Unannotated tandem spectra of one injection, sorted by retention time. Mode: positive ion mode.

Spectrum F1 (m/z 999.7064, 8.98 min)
{"mz": [353.338, 393.336, 394.332, 432.316, 485.368, 503.369, 504.371, 505.367, 519.365, 519.428, 520.369, 521.367, 525.351, 631.310], "relInt": [6, 16, 15, 6, 10, 89, 44, 9, 100, 6, 26, 8, 9, 6]}

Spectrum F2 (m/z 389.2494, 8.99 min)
{"mz": [124.118, 126.943, 149.023, 151.146, 162.139, 211.992, 301.224, 303.203, 308.270, 328.971, 329.245, 330.250, 331.250, 387.244], "relInt": [3, 3, 10, 3, 3, 4, 4, 3, 3, 4, 100, 27, 6, 3]}

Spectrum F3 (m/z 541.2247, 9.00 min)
{"mz": [105.069, 187.090, 339.162, 345.233, 415.316, 481.219, 489.347, 497.400, 503.371, 536.579, 539.266, 539.323, 539.355, 539.395], "relInt": [62, 51, 60, 52, 54, 87, 56, 57, 92, 55, 100, 58, 68, 54]}

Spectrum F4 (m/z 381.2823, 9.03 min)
{"mz": [91.059, 109.100, 123.116, 127.114, 141.096, 144.107, 189.161, 191.177, 239.233, 262.158, 297.272, 311.268, 365.319, 379.268], "relInt": [37, 82, 36, 100, 38, 36, 55, 45, 51, 39, 38, 61, 59, 42]}

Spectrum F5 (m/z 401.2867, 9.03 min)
{"mz": [109.103, 151.143, 153.100, 157.100, 163.139, 201.163, 251.196, 287.243, 329.188, 345.145, 365.341, 383.330, 399.207, 399.304], "relInt": [100, 30, 26, 26, 29, 35, 24, 34, 27, 26, 57, 45, 36, 38]}

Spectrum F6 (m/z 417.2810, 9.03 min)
{"mz": [130.998, 287.216, 289.206, 291.213, 303.859, 313.234, 329.208, 330.214, 355.264, 388.774, 399.280, 414.276, 415.274, 415.323], "relInt": [52, 45, 56, 56, 57, 49, 77, 44, 80, 56, 62, 49, 78, 100]}

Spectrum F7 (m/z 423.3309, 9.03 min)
{"mz": [95.086, 107.084, 135.113, 140.004, 156.988, 159.092, 159.112, 161.135, 219.195, 226.965, 247.204, 321.149, 381.307, 389.453], "relInt": [100, 66, 61, 66, 60, 70, 71, 90, 65, 61, 82, 62, 71, 62]}

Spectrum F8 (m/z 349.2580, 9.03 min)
{"mz": [105.075, 121.101, 125.064, 131.087, 135.044, 207.173, 213.947, 233.107, 259.210, 287.231, 305.248, 306.251, 311.275, 347.260], "relInt": [41, 31, 32, 37, 32, 32, 34, 32, 32, 45, 100, 61, 34, 60]}

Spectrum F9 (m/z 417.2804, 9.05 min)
{"mz": [175.106, 175.152, 215.142, 248.173, 261.184, 289.181, 329.211, 365.319, 399.284, 413.266, 415.187, 415.241, 415.280, 415.316], "relInt": [25, 24, 25, 37, 24, 48, 31, 38, 71, 74, 100, 28, 90, 29]}

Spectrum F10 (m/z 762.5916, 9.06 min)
{"mz": [226.951, 236.146, 291.226, 304.164, 361.257, 371.243, 373.270, 400.663, 401.302, 415.254, 456.373, 463.257, 474.376, 549.309], "relInt": [42, 54, 50, 49, 46, 46, 100, 41, 82, 44, 63, 46, 98, 41]}

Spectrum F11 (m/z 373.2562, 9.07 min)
{"mz": [166.085, 193.127, 238.910, 288.938, 307.206, 327.263, 331.263, 333.215, 340.205, 341.991, 357.288, 371.162, 371.251, 371.292], "relInt": [24, 22, 22, 24, 25, 29, 42, 22, 22, 27, 39, 28, 100, 63]}

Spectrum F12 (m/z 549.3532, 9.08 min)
{"mz": [105.069, 167.079, 173.080, 175.104, 193.171, 214.142, 271.074, 277.176, 317.202, 342.153, 417.290, 439.209, 547.275, 547.343], "relInt": [49, 48, 50, 50, 48, 56, 50, 54, 90, 52, 85, 54, 67, 100]}

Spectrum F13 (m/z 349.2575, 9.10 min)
{"mz": [113.971, 119.084, 131.084, 135.114, 137.059, 177.091, 243.134, 246.078, 259.240, 305.246, 309.219, 347.208, 347.260, 347.290], "relInt": [40, 41, 36, 36, 46, 36, 45, 36, 38, 36, 41, 55, 100, 96]}

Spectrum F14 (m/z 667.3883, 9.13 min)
{"mz": [163.075, 258.155, 275.163, 320.038, 353.253, 387.210, 425.299, 467.274, 501.308, 507.334, 576.381, 633.423, 635.379, 664.383], "relInt": [25, 27, 37, 27, 38, 26, 26, 100, 27, 27, 41, 30, 35, 32]}

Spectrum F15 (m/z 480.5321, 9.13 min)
{"mz": [119.084, 203.022, 213.159, 221.115, 267.160, 322.070, 345.327, 394.220, 401.333, 441.297, 446.371, 448.745, 465.303, 477.326], "relInt": [67, 88, 65, 80, 90, 64, 67, 67, 67, 78, 70, 74, 64, 100]}

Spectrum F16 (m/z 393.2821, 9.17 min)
{"mz": [97.066, 123.045, 149.091, 249.171, 250.188, 262.189, 265.177, 291.192, 292.204, 294.206, 329.202, 375.286, 391.271, 391.333], "relInt": [13, 15, 21, 15, 19, 19, 15, 100, 13, 17, 16, 31, 24, 19]}

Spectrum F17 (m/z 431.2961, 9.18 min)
{"mz": [109.116, 149.139, 184.889, 187.148, 190.102, 226.952, 253.169, 273.222, 303.273, 342.212, 365.111, 371.243, 413.334, 429.318], "relInt": [48, 47, 43, 42, 41, 100, 48, 42, 44, 41, 45, 41, 41, 73]}

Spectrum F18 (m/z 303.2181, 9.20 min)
{"mz": [95.082, 149.133, 151.114, 171.116, 177.907, 245.183, 259.209, 260.167, 260.247, 277.343, 283.083, 286.151, 301.131, 301.186], "relInt": [18, 25, 19, 41, 21, 18, 22, 23, 18, 22, 21, 20, 100, 34]}

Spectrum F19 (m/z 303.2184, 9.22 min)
{"mz": [108.004, 113.061, 121.103, 147.085, 161.135, 163.149, 177.135, 189.135, 259.205, 291.128, 300.720, 301.135, 301.213, 301.257], "relInt": [32, 30, 47, 32, 30, 30, 35, 35, 42, 36, 56, 100, 56, 52]}

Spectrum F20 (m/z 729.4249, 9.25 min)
{"mz": [161.055, 163.073, 276.173, 301.140, 471.304, 521.364, 579.368, 593.424, 597.378, 598.377, 663.427, 686.455, 695.429, 727.457], "relInt": [39, 56, 31, 63, 36, 52, 43, 39, 46, 43, 38, 31, 35, 100]}

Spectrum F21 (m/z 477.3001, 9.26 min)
{"mz": [159.119, 167.070, 192.155, 221.117, 230.157, 363.216, 364.239, 433.328, 435.238, 438.170, 439.300, 441.263, 475.206, 475.315], "relInt": [76, 73, 65, 91, 66, 67, 80, 85, 66, 62, 100, 62, 66, 84]}

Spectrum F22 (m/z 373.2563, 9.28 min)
{"mz": [133.106, 135.869, 148.120, 157.102, 213.190, 222.151, 260.096, 285.152, 340.744, 351.242, 370.227, 370.281, 371.163, 371.249], "relInt": [73, 63, 58, 82, 73, 56, 75, 62, 59, 89, 58, 63, 100, 75]}

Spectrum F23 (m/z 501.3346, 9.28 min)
{"mz": [95.083, 185.886, 215.071, 226.946, 226.987, 233.086, 245.170, 247.209, 249.153, 258.244, 295.207, 499.265, 499.345, 499.373], "relInt": [63, 63, 63, 79, 56, 52, 56, 92, 51, 56, 75, 82, 82, 100]}

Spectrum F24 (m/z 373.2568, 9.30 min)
{"mz": [132.036, 135.084, 137.097, 166.088, 185.108, 194.060, 194.117, 305.158, 327.201, 334.251, 341.215, 353.242, 371.171, 371.293], "relInt": [41, 30, 31, 33, 100, 35, 45, 54, 40, 31, 37, 39, 72, 33]}

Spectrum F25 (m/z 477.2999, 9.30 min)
{"mz": [131.091, 149.134, 151.075, 199.119, 221.119, 236.049, 248.171, 296.206, 350.235, 434.334, 435.358, 443.348, 474.149, 475.197], "relInt": [67, 77, 68, 71, 100, 81, 72, 65, 79, 95, 65, 92, 82, 90]}

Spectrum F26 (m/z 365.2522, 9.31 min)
{"mz": [142.079, 149.024, 158.964, 179.142, 226.953, 278.215, 303.269, 305.255, 321.227, 325.264, 340.947, 363.155, 363.251, 363.304], "relInt": [35, 66, 65, 61, 58, 43, 42, 38, 43, 39, 53, 77, 100, 42]}

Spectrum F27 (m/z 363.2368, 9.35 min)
{"mz": [149.024, 158.963, 187.169, 226.949, 234.165, 235.133, 247.135, 251.125, 282.028, 307.222, 316.214, 361.234, 361.271, 361.362], "relInt": [78, 50, 34, 82, 34, 33, 37, 55, 34, 34, 35, 100, 99, 40]}

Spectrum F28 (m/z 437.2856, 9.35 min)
{"mz": [105.000, 181.104, 210.193, 215.138, 217.157, 238.135, 283.112, 361.256, 369.052, 397.276, 423.252, 434.283, 435.211, 435.287], "relInt": [48, 49, 50, 48, 48, 52, 57, 52, 62, 51, 59, 58, 52, 100]}

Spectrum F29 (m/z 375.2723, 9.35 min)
{"mz": [126.141, 137.061, 149.129, 156.094, 238.919, 261.172, 264.903, 285.259, 329.234, 351.201, 356.295, 373.147, 373.190, 373.269], "relInt": [36, 38, 65, 40, 51, 57, 39, 37, 40, 46, 46, 49, 37, 100]}

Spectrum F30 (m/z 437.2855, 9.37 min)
{"mz": [185.130, 189.008, 243.171, 342.163, 363.244, 395.317, 397.270, 398.269, 415.283, 416.287, 434.283, 435.300, 435.337, 435.379], "relInt": [40, 36, 40, 36, 42, 34, 100, 51, 74, 40, 73, 39, 60, 37]}

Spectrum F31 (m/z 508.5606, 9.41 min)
{"mz": [155.053, 179.068, 190.129, 191.107, 195.103, 229.159, 254.124, 285.161, 285.268, 288.920, 317.208, 385.037, 421.227, 437.191], "relInt": [66, 71, 56, 74, 56, 68, 59, 62, 68, 57, 100, 68, 56, 56]}

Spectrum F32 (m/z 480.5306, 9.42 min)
{"mz": [127.077, 155.071, 215.176, 219.138, 323.330, 324.330, 401.340, 417.368, 419.349, 423.333, 437.341, 441.292, 477.344, 478.321], "relInt": [30, 28, 33, 33, 100, 29, 29, 28, 31, 26, 43, 28, 30, 27]}

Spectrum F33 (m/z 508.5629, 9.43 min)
{"mz": [121.105, 163.148, 209.101, 217.166, 223.127, 236.103, 244.136, 259.932, 263.121, 317.209, 424.924, 436.239, 445.251, 464.250], "relInt": [83, 70, 84, 95, 78, 76, 76, 97, 75, 100, 89, 78, 75, 94]}

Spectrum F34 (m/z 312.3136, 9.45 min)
{"mz": [108.993, 109.101, 143.034, 147.114, 149.063, 157.060, 159.124, 161.096, 199.105, 226.959, 247.087, 256.221, 260.173, 310.307], "relInt": [54, 51, 50, 54, 53, 51, 65, 94, 50, 58, 69, 53, 54, 100]}

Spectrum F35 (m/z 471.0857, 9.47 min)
{"mz": [116.054, 172.118, 173.119, 174.163, 200.961, 268.033, 275.123, 288.033, 329.253, 403.327, 423.327, 465.012, 468.249, 469.296], "relInt": [42, 100, 17, 16, 14, 17, 14, 24, 13, 14, 16, 14, 17, 50]}

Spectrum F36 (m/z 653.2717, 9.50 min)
{"mz": [407.229, 422.247, 451.216, 465.228, 492.213, 503.244, 521.292, 522.294, 549.287, 550.288, 566.288, 567.291, 575.268, 593.277], "relInt": [32, 35, 44, 50, 38, 77, 43, 31, 100, 34, 87, 43, 41, 36]}

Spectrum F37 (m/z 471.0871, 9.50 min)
{"mz": [93.064, 116.051, 128.143, 141.124, 161.091, 162.144, 172.114, 173.124, 181.120, 257.158, 286.035, 307.024, 417.243, 469.292], "relInt": [10, 28, 13, 10, 10, 11, 100, 12, 10, 12, 15, 12, 11, 62]}

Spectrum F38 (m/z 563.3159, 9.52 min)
{"mz": [125.066, 160.120, 226.951, 288.924, 317.205, 344.206, 344.280, 362.926, 430.916, 453.342, 502.369, 527.348, 561.336, 561.386], "relInt": [35, 47, 74, 42, 41, 31, 38, 38, 57, 35, 40, 31, 100, 86]}

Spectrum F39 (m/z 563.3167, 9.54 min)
{"mz": [90.979, 215.074, 226.949, 233.082, 247.130, 248.132, 275.163, 317.211, 347.262, 362.921, 430.915, 431.832, 517.383, 561.325], "relInt": [37, 32, 34, 32, 100, 35, 54, 44, 46, 59, 50, 34, 86, 38]}

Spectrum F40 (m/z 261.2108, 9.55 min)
{"mz": [95.083, 109.100, 111.117, 123.121, 137.130, 148.117, 151.150, 152.158, 177.164, 179.178, 199.105, 223.752, 243.206, 250.008], "relInt": [100, 96, 47, 70, 41, 52, 43, 43, 54, 60, 43, 40, 70, 42]}

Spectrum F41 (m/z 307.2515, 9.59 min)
{"mz": [95.086, 107.088, 123.118, 137.157, 161.131, 173.138, 177.122, 223.170, 224.131, 239.094, 243.211, 261.221, 305.159, 305.246], "relInt": [15, 10, 16, 9, 22, 10, 21, 9, 10, 10, 21, 20, 100, 11]}

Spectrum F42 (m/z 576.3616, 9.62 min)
{"mz": [144.071, 167.032, 186.136, 203.075, 207.097, 221.117, 333.240, 345.238, 391.233, 439.258, 529.381, 561.361, 565.887, 573.386], "relInt": [33, 65, 30, 31, 31, 40, 31, 33, 30, 32, 100, 31, 44, 34]}

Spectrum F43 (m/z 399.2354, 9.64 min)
{"mz": [144.145, 145.105, 189.124, 226.959, 265.964, 291.121, 294.230, 301.143, 302.144, 327.176, 359.307, 381.358, 396.380, 397.271], "relInt": [11, 13, 10, 10, 11, 12, 11, 100, 25, 13, 11, 10, 10, 11]}

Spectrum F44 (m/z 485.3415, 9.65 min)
{"mz": [111.081, 193.124, 217.137, 219.063, 219.102, 219.137, 261.147, 275.169, 319.130, 411.236, 420.281, 445.312, 449.816, 483.283], "relInt": [72, 62, 85, 100, 86, 60, 67, 59, 56, 60, 61, 56, 54, 54]}

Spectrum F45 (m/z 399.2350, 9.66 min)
{"mz": [123.125, 208.877, 227.175, 247.210, 259.250, 263.271, 283.277, 287.135, 301.143, 302.145, 354.398, 396.322, 397.205, 397.279], "relInt": [10, 11, 12, 14, 12, 14, 10, 11, 100, 45, 10, 18, 17, 18]}

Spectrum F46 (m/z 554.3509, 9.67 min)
{"mz": [177.120, 210.124, 237.160, 247.131, 317.209, 382.241, 403.205, 465.299, 485.368, 519.840, 551.361, 552.363, 552.405, 552.626], "relInt": [39, 48, 37, 63, 46, 39, 38, 55, 50, 50, 100, 54, 94, 44]}

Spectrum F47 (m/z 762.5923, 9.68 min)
{"mz": [93.072, 138.047, 226.951, 332.203, 399.214, 415.226, 451.168, 474.376, 475.381, 524.399, 524.447, 525.393, 556.789, 759.432], "relInt": [23, 26, 38, 22, 23, 22, 24, 74, 46, 100, 23, 23, 29, 28]}

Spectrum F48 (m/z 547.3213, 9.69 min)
{"mz": [103.993, 158.109, 165.119, 189.091, 201.162, 394.765, 438.354, 468.351, 468.398, 469.362, 481.262, 484.365, 527.370, 545.376], "relInt": [19, 18, 17, 21, 17, 18, 19, 19, 17, 31, 17, 19, 23, 100]}

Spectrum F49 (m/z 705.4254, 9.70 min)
{"mz": [163.070, 226.951, 237.123, 347.261, 362.920, 399.239, 417.300, 430.909, 497.360, 498.357, 555.367, 569.373, 703.373, 703.444], "relInt": [86, 100, 46, 48, 43, 44, 44, 53, 49, 55, 47, 61, 42, 47]}

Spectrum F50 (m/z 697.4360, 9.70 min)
{"mz": [145.101, 247.128, 293.194, 325.214, 465.291, 497.319, 549.349, 577.351, 609.370, 628.413, 634.143, 652.461, 663.425, 695.447], "relInt": [29, 29, 31, 34, 31, 27, 29, 31, 75, 27, 27, 27, 27, 100]}

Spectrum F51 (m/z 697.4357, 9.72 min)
{"mz": [213.167, 219.091, 261.142, 275.160, 293.188, 315.192, 332.187, 464.311, 493.334, 513.328, 567.332, 577.343, 609.376, 695.451], "relInt": [34, 27, 27, 31, 47, 28, 32, 26, 30, 27, 29, 69, 56, 100]}

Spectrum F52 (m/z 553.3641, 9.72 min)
{"mz": [163.075, 177.175, 195.100, 232.150, 247.130, 259.166, 260.168, 275.159, 317.210, 335.217, 465.298, 466.298, 535.369, 551.357], "relInt": [20, 21, 19, 20, 30, 24, 21, 22, 62, 92, 41, 26, 38, 100]}

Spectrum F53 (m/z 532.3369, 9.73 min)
{"mz": [144.083, 167.074, 214.098, 234.089, 249.153, 275.166, 346.245, 396.237, 465.217, 484.952, 521.886, 529.383, 530.387, 530.827], "relInt": [18, 18, 18, 21, 36, 28, 35, 18, 22, 21, 19, 100, 76, 25]}

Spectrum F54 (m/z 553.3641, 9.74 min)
{"mz": [195.097, 245.151, 315.199, 319.226, 335.220, 336.224, 453.294, 465.296, 466.306, 482.300, 535.375, 550.353, 550.626, 551.350], "relInt": [16, 18, 17, 21, 27, 33, 20, 59, 22, 28, 21, 28, 22, 100]}

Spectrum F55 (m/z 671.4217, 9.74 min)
{"mz": [130.161, 144.088, 161.131, 207.108, 243.136, 259.130, 439.319, 456.318, 539.374, 629.466, 637.438, 652.430, 668.402, 669.420], "relInt": [44, 41, 43, 47, 62, 74, 90, 49, 79, 41, 50, 53, 50, 100]}

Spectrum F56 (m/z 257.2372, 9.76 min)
{"mz": [103.074, 117.091, 121.104, 139.114, 145.122, 149.132, 159.138, 173.156, 195.129, 195.892, 210.199, 229.216, 230.221, 247.227], "relInt": [3, 5, 2, 2, 3, 3, 3, 4, 3, 3, 3, 100, 18, 13]}

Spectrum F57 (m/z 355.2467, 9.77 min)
{"mz": [109.104, 200.955, 215.142, 225.014, 271.094, 283.210, 288.158, 291.179, 295.221, 311.192, 315.161, 350.308, 352.281, 353.171], "relInt": [44, 60, 69, 48, 58, 47, 54, 44, 66, 52, 44, 56, 55, 100]}

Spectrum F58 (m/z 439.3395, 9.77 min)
{"mz": [135.116, 145.101, 149.099, 161.133, 171.116, 215.183, 233.190, 235.209, 261.240, 287.237, 301.218, 399.318, 419.316, 437.237], "relInt": [25, 18, 29, 18, 20, 52, 22, 18, 19, 23, 23, 23, 18, 100]}

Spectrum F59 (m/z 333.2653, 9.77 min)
{"mz": [111.115, 121.102, 157.173, 163.148, 183.137, 187.145, 189.167, 191.185, 265.964, 277.213, 278.222, 287.240, 331.097, 331.123], "relInt": [43, 49, 45, 45, 44, 47, 64, 44, 43, 71, 45, 81, 100, 55]}

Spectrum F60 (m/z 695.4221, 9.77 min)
{"mz": [261.150, 297.129, 353.223, 368.266, 410.301, 469.293, 481.255, 495.310, 496.314, 577.361, 595.385, 661.440, 693.424, 693.469], "relInt": [39, 40, 40, 46, 41, 37, 46, 100, 49, 48, 45, 43, 41, 98]}

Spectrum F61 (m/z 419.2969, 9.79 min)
{"mz": [357.279, 358.275, 359.294, 360.296, 361.300, 401.342, 416.268, 416.425, 417.298], "relInt": [9, 3, 100, 19, 3, 3, 2, 2, 4]}

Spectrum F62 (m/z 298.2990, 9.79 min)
{"mz": [139.111, 141.087, 143.087, 186.194, 192.175, 197.053, 211.205, 229.220, 236.003, 244.218, 254.168, 257.247, 261.250, 292.989], "relInt": [30, 34, 31, 38, 36, 38, 33, 38, 34, 32, 32, 100, 33, 29]}

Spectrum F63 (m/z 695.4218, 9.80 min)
{"mz": [217.136, 254.158, 275.167, 299.211, 335.223, 336.218, 419.312, 441.520, 530.784, 609.371, 610.379, 663.424, 693.113, 693.444], "relInt": [38, 31, 42, 42, 39, 37, 42, 32, 39, 100, 34, 39, 59, 63]}

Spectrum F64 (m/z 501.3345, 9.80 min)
{"mz": [110.989, 137.141, 226.956, 399.242, 455.344, 458.797, 461.343, 463.363, 468.801, 479.350, 483.345, 484.354, 485.355, 499.372], "relInt": [14, 15, 25, 16, 16, 11, 55, 13, 12, 18, 100, 39, 21, 33]}

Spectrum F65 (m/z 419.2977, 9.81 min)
{"mz": [357.275, 359.294, 360.296, 361.301], "relInt": [4, 100, 23, 3]}

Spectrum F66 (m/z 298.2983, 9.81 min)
{"mz": [135.121, 163.146, 168.149, 193.086, 194.990, 233.195, 236.067, 239.027, 251.139, 263.170, 267.143, 285.162, 296.204, 296.285], "relInt": [100, 67, 63, 84, 76, 84, 65, 81, 86, 84, 90, 67, 70, 63]}

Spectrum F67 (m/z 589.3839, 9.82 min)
{"mz": [269.166, 275.161, 276.168, 301.214, 303.193, 315.193, 322.095, 343.223, 344.232, 345.235, 417.300, 543.403, 544.407, 545.409], "relInt": [13, 74, 31, 9, 10, 40, 9, 11, 11, 22, 9, 100, 28, 16]}

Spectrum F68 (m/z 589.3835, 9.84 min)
{"mz": [267.161, 273.182, 275.162, 276.165, 302.175, 315.196, 343.227, 344.228, 345.241, 519.336, 543.400, 544.406, 545.414, 587.430], "relInt": [9, 8, 100, 20, 9, 9, 14, 9, 10, 8, 53, 35, 8, 7]}

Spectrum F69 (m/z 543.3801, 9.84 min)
{"mz": [221.150, 266.142, 421.332, 453.294, 455.341, 457.365, 483.344, 484.347, 485.352, 501.357, 502.350, 503.372, 540.376, 541.380], "relInt": [10, 9, 10, 12, 10, 11, 100, 35, 17, 30, 26, 12, 10, 18]}

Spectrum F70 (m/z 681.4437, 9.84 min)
{"mz": [197.130, 319.227, 320.853, 369.232, 381.283, 506.322, 523.380, 563.353, 567.399, 589.431, 593.377, 613.342, 649.453, 679.450], "relInt": [86, 80, 75, 91, 75, 91, 92, 97, 82, 95, 77, 87, 84, 100]}

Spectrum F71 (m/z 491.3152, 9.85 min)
{"mz": [136.043, 251.174, 279.193, 303.203, 343.226, 344.193, 391.206, 411.276, 419.350, 428.355, 429.380, 488.330, 488.833, 489.347], "relInt": [39, 50, 69, 40, 89, 50, 44, 42, 79, 87, 40, 66, 71, 100]}

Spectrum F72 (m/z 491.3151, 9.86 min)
{"mz": [176.088, 192.073, 235.131, 279.190, 377.225, 419.342, 420.320, 421.315, 428.367, 430.364, 488.271, 488.335, 488.832, 489.343], "relInt": [39, 25, 26, 39, 32, 26, 35, 46, 100, 27, 28, 40, 79, 91]}

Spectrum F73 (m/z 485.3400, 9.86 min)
{"mz": [111.083, 154.056, 179.134, 285.182, 329.212, 331.212, 410.296, 419.311, 421.318, 443.348, 482.554, 483.293, 483.346, 483.566], "relInt": [18, 19, 21, 15, 16, 19, 16, 100, 23, 16, 41, 19, 64, 16]}

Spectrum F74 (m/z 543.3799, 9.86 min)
{"mz": [89.067, 191.102, 237.110, 238.175, 401.248, 417.267, 421.326, 439.356, 472.352, 483.345, 484.350, 501.355, 503.368, 527.221], "relInt": [24, 18, 20, 19, 22, 23, 59, 30, 19, 100, 65, 23, 21, 21]}

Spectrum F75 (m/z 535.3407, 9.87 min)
{"mz": [233.116, 256.265, 265.957, 275.162, 282.319, 284.292, 352.239, 413.306, 429.331, 445.337, 517.348, 532.352, 532.810, 533.362], "relInt": [54, 40, 52, 55, 47, 51, 43, 53, 42, 61, 48, 52, 55, 100]}

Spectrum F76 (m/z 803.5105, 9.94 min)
{"mz": [301.141, 413.267, 414.271, 415.274], "relInt": [10, 100, 28, 4]}

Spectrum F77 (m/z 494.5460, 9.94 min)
{"mz": [149.098, 159.117, 226.948, 231.049, 271.316, 289.910, 323.321, 413.264, 414.273, 419.350, 420.359, 425.315, 491.350, 492.340], "relInt": [38, 38, 77, 36, 34, 36, 35, 71, 39, 48, 100, 38, 48, 43]}

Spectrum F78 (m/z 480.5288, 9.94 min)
{"mz": [127.033, 135.121, 161.096, 163.145, 215.165, 279.155, 323.331, 324.335, 335.355, 413.268, 414.268, 417.377, 439.310, 461.358], "relInt": [14, 17, 14, 22, 16, 14, 36, 20, 15, 100, 23, 19, 17, 18]}

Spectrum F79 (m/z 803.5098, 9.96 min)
{"mz": [146.979, 226.950, 301.156, 319.237, 343.878, 362.929, 413.266, 414.269, 415.274, 720.446, 799.494, 800.467, 801.634, 803.498], "relInt": [11, 11, 17, 13, 11, 21, 100, 36, 11, 13, 12, 16, 16, 17]}

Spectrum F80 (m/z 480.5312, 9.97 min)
{"mz": [155.069, 156.075, 159.117, 165.091, 175.109, 323.330, 324.342, 335.322, 413.268, 415.364, 417.368, 420.348, 442.289, 445.366], "relInt": [100, 24, 27, 21, 19, 80, 23, 20, 20, 20, 19, 21, 20, 22]}

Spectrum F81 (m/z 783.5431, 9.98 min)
{"mz": [301.142, 393.299, 394.302, 395.303, 413.267, 414.271], "relInt": [5, 100, 22, 4, 44, 13]}

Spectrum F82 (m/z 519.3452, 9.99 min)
{"mz": [130.161, 131.157, 139.042, 145.103, 150.108, 164.073, 207.030, 271.314, 319.187, 472.457, 499.426, 501.351, 502.170, 517.350], "relInt": [16, 13, 13, 13, 13, 12, 22, 12, 14, 12, 12, 31, 12, 100]}

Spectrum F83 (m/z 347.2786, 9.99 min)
{"mz": [135.079, 191.081, 191.180, 195.118, 204.152, 255.139, 278.896, 305.248, 329.166, 329.195, 332.115, 345.159, 345.182, 345.242], "relInt": [35, 32, 38, 26, 32, 27, 33, 74, 26, 26, 27, 25, 100, 78]}

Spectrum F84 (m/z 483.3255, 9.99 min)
{"mz": [90.976, 170.997, 203.139, 301.138, 367.114, 376.249, 413.267, 414.268, 415.270, 446.295, 480.549, 481.263, 481.374, 481.558], "relInt": [3, 3, 3, 5, 3, 3, 100, 34, 11, 3, 20, 8, 4, 6]}

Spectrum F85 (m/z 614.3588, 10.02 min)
{"mz": [149.024, 226.953, 249.043, 263.061, 293.088, 301.000, 302.997, 316.125, 319.013, 344.991, 428.246, 457.113, 558.322, 569.240], "relInt": [61, 55, 70, 51, 50, 100, 53, 63, 65, 60, 73, 70, 74, 98]}

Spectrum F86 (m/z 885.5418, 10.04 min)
{"mz": [301.212, 363.015, 413.365, 414.369, 494.686, 495.420, 495.689, 496.424, 496.691, 497.425], "relInt": [4, 2, 45, 8, 71, 100, 23, 33, 7, 11]}

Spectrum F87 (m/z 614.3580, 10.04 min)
{"mz": [105.061, 149.060, 227.007, 247.084, 263.120, 291.159, 301.074, 319.088, 327.059, 345.075, 372.276, 457.224, 558.955, 569.377], "relInt": [67, 87, 88, 64, 66, 82, 97, 62, 73, 75, 100, 88, 67, 96]}

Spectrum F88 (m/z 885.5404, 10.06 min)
{"mz": [227.007, 301.212, 363.014, 413.366, 414.369, 431.015, 494.685, 495.419, 495.689, 496.422, 496.691, 497.424, 499.035, 883.774], "relInt": [4, 3, 7, 38, 4, 3, 100, 38, 48, 8, 10, 4, 5, 3]}

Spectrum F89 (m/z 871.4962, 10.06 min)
{"mz": [301.213, 302.222, 413.367, 414.370, 415.375, 416.377, 480.667, 481.367, 481.669, 482.382, 483.461, 485.475, 803.726, 804.745], "relInt": [12, 2, 100, 31, 7, 2, 9, 11, 5, 2, 6, 2, 4, 2]}

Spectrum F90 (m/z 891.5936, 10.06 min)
{"mz": [227.007, 301.214, 363.015, 413.366, 414.371, 415.369, 495.684, 496.422, 496.695, 497.421, 499.506, 501.476, 502.482, 503.488], "relInt": [4, 7, 5, 100, 24, 8, 3, 3, 4, 3, 3, 11, 5, 6]}

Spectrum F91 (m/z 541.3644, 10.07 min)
{"mz": [173.059, 201.062, 413.364, 459.048, 471.457, 483.459, 484.468, 485.482, 501.474, 502.467, 509.480, 510.489, 525.506, 539.502], "relInt": [23, 100, 28, 24, 20, 67, 31, 22, 44, 39, 36, 20, 21, 22]}

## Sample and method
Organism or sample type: Cyanobacteria
Acquired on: maXis
Preparation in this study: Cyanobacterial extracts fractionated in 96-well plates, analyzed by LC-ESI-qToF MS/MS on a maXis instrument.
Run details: method: LC-ESI-qToF MS/MS, maXis
Project: Cyanobacteria
